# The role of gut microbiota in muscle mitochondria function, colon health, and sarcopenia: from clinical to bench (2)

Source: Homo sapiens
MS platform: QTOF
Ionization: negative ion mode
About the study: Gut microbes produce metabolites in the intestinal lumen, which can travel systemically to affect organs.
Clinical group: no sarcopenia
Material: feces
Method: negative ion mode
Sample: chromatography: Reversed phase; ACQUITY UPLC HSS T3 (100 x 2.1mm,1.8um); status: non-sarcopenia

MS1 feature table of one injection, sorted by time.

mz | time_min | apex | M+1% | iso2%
223.848 | 12.58 | 9.7e2 | - | -
249.978 | 12.58 | 3.7e2 | - | -
125.874 | 12.59 | 9.0e2 | - | -
122.894 | 12.59 | 4.9e2 | - | -
197.930 | 12.59 | 4.4e2 | - | -
173.886 | 12.59 | 3.6e2 | - | -
184.885 | 12.59 | 3.2e2 | - | -
185.876 | 12.59 | 3.0e2 | - | -
92.929 | 12.59 | 2.6e2 | - | -
179.841 | 12.60 | 7.4e2 | - | -
82.954 | 12.60 | 5.5e2 | - | -
177.845 | 12.61 | 7.7e2 | - | -
119.947 | 12.61 | 4.5e2 | - | -
255.860 | 12.62 | 2.5e2 | - | -
180.831 | 12.63 | 3.0e2 | - | -
154.919 | 12.64 | 3.1e2 | - | -
197.903 | 12.66 | 1.4e3 | - | -
363.941 | 12.69 | 3.2e2 | - | -
257.924 | 12.70 | 4.8e2 | - | -
450.789 | 12.71 | 4.8e2 | - | -
115.921 | 12.71 | 4.5e2 | - | -
134.962 | 12.71 | 2.4e2 | - | -
196.885 | 12.71 | 7.3e2 | - | -
352.823 | 12.72 | 1.1e3 | - | -
152.917 | 12.73 | 5.7e2 | - | -
80.958 | 12.73 | 3.5e2 | - | -
271.835 | 12.73 | 3.4e2 | - | -
163.888 | 12.73 | 3.3e2 | - | -
243.845 | 12.74 | 7.9e2 | - | -
384.760 | 12.74 | 5.1e2 | - | -
272.828 | 12.74 | 4.0e2 | - | -
250.846 | 12.74 | 3.7e2 | - | -
179.882 | 12.75 | 1.2e3 | - | -
183.877 | 12.75 | 4.3e2 | - | -
383.755 | 12.75 | 2.8e2 | - | -
81.954 | 12.75 | 1.5e3 | - | -
178.951 | 12.75 | 1.2e3 | - | -
368.790 | 12.75 | 5.9e2 | - | -
503.702 | 12.75 | 4.8e2 | - | -
332.837 | 12.75 | 3.3e2 | - | -
374.805 | 12.76 | 7.0e2 | - | -
259.838 | 12.76 | 4.2e2 | - | -
336.857 | 12.77 | 6.4e2 | - | -
314.875 | 12.77 | 5.6e2 | - | -
281.248 | 12.77 | 4.1e2 | - | -
212.901 | 12.77 | 4.0e2 | - | -
80.966 | 12.77 | 2.9e2 | - | -
218.886 | 12.78 | 5.0e2 | - | -
472.771 | 12.78 | 4.1e2 | - | -
346.814 | 12.78 | 4.0e2 | - | -
150.938 | 12.79 | 7.4e2 | - | -
248.845 | 12.79 | 5.8e2 | - | -
196.924 | 12.79 | 4.1e2 | - | -
488.738 | 12.80 | 3.8e2 | - | -
270.829 | 12.80 | 8.5e2 | - | -
238.888 | 12.80 | 7.0e2 | - | -
87.926 | 12.80 | 4.4e2 | - | -
234.871 | 12.80 | 3.7e2 | - | -
390.772 | 12.80 | 3.3e2 | - | -
218.905 | 12.81 | 4.9e2 | - | -
245.843 | 12.82 | 4.5e2 | - | -
151.887 | 12.83 | 1.5e3 | - | -
249.840 | 12.83 | 3.5e2 | - | -
345.807 | 12.83 | 3.4e2 | - | -
172.881 | 12.83 | 3.4e2 | - | -
367.788 | 12.84 | 5.3e2 | - | -
195.931 | 12.85 | 3.6e2 | - | -
135.915 | 12.85 | 3.3e2 | - | -
162.806 | 12.86 | 3.4e2 | - | -
181.938 | 12.87 | 2.6e2 | - | -
118.942 | 12.89 | 3.6e2 | - | -
265.919 | 12.89 | 3.0e2 | - | -
287.831 | 12.90 | 4.7e2 | - | -
226.823 | 12.90 | 3.1e2 | - | -
329.842 | 12.90 | 5.3e2 | - | -
203.858 | 12.92 | 4.0e2 | - | -
167.882 | 12.95 | 1.4e3 | - | -
178.963 | 12.95 | 4.2e2 | - | -
218.886 | 12.95 | 3.0e2 | - | -
405.828 | 12.96 | 2.8e2 | - | -
389.769 | 12.97 | 6.4e2 | - | -
180.831 | 12.98 | 4.1e2 | - | -
273.827 | 12.98 | 3.0e2 | - | -
955.969 | 13.00 | 3.1e2 | - | -
249.845 | 13.00 | 3.0e2 | - | -
393.893 | 13.02 | 3.4e2 | - | -
275.824 | 13.03 | 2.8e2 | - | -
257.924 | 13.04 | 3.5e2 | - | -
305.797 | 13.05 | 6.1e2 | - | -
172.881 | 13.05 | 3.5e2 | - | -
181.938 | 13.05 | 3.5e2 | - | -
223.822 | 13.07 | 3.5e2 | - | -
249.840 | 13.07 | 2.5e2 | - | -
983.989 | 13.09 | 3.0e2 | - | -
405.827 | 13.10 | 3.0e2 | - | -
257.924 | 13.14 | 2.8e2 | - | -
214.880 | 13.14 | 2.7e2 | - | -
1036.990 | 13.16 | 2.3e2 | - | -
221.825 | 13.17 | 8.5e2 | - | -
255.821 | 13.17 | 4.1e2 | - | -
160.809 | 13.21 | 3.9e2 | - | -
255.232 | 13.28 | 3.5e2 | - | -
245.864 | 13.29 | 5.2e2 | - | -
181.937 | 13.29 | 3.6e2 | - | -
221.823 | 13.30 | 5.2e2 | - | -
257.819 | 13.30 | 4.3e2 | - | -
186.883 | 13.31 | 3.5e2 | - | -
178.963 | 13.32 | 3.7e2 | - | -
146.939 | 13.32 | 3.3e2 | - | -
87.926 | 13.32 | 3.0e2 | - | -
185.876 | 13.33 | 3.4e2 | - | -
168.913 | 13.34 | 2.8e2 | - | -
195.906 | 13.34 | 2.8e2 | - | -
245.867 | 13.36 | 6.9e2 | - | -
150.938 | 13.36 | 3.8e2 | - | -
955.966 | 13.39 | 2.7e2 | - | -
59.015 | 13.39 | 3.2e2 | - | -
157.863 | 13.40 | 3.3e2 | - | -
197.767 | 13.44 | 4.4e2 | - | -
189.858 | 13.45 | 4.9e2 | - | -
227.930 | 13.45 | 4.7e2 | - | -
194.956 | 13.47 | 3.0e2 | - | -
273.826 | 13.48 | 3.6e2 | - | -
139.873 | 13.49 | 3.7e2 | - | -
393.892 | 13.49 | 3.6e2 | - | -
119.947 | 13.49 | 3.4e2 | - | -
195.906 | 13.49 | 2.9e2 | - | -
208.930 | 13.53 | 3.7e2 | - | -
207.967 | 13.55 | 3.1e2 | - | -
59.015 | 13.56 | 3.0e2 | - | -
281.248 | 13.58 | 2.7e2 | - | -
204.863 | 13.61 | 3.3e2 | - | -
157.863 | 13.61 | 2.9e2 | - | -
149.917 | 13.62 | 3.6e2 | - | -
192.934 | 13.62 | 2.2e2 | - | -
195.906 | 13.63 | 3.4e2 | - | -
168.913 | 13.65 | 3.2e2 | - | -
139.873 | 13.65 | 2.9e2 | - | -
283.263 | 13.66 | 2.9e2 | - | -
275.824 | 13.66 | 2.6e2 | - | -
292.896 | 13.69 | 3.0e2 | - | -
59.015 | 13.70 | 3.3e2 | - | -
955.968 | 13.70 | 2.9e2 | - | -
150.938 | 13.71 | 2.9e2 | - | -
267.939 | 13.72 | 3.9e2 | - | -
87.926 | 13.73 | 3.8e2 | - | -
183.877 | 13.77 | 2.8e2 | - | -
223.820 | 13.78 | 3.1e2 | - | -
147.946 | 13.78 | 2.7e2 | - | -
255.860 | 13.79 | 2.7e2 | - | -
181.938 | 13.79 | 3.2e2 | - | -
192.934 | 13.80 | 3.2e2 | - | -
157.863 | 13.80 | 2.6e2 | - | -
203.858 | 13.81 | 4.2e2 | - | -
267.940 | 13.84 | 3.7e2 | - | -
101.025 | 13.84 | 2.5e2 | - | -
149.917 | 13.85 | 3.5e2 | - | -
223.822 | 13.89 | 2.9e2 | - | -
283.263 | 13.91 | 3.2e2 | - | -
119.037 | 13.92 | 2.6e2 | - | -
217.860 | 13.93 | 3.4e2 | - | -
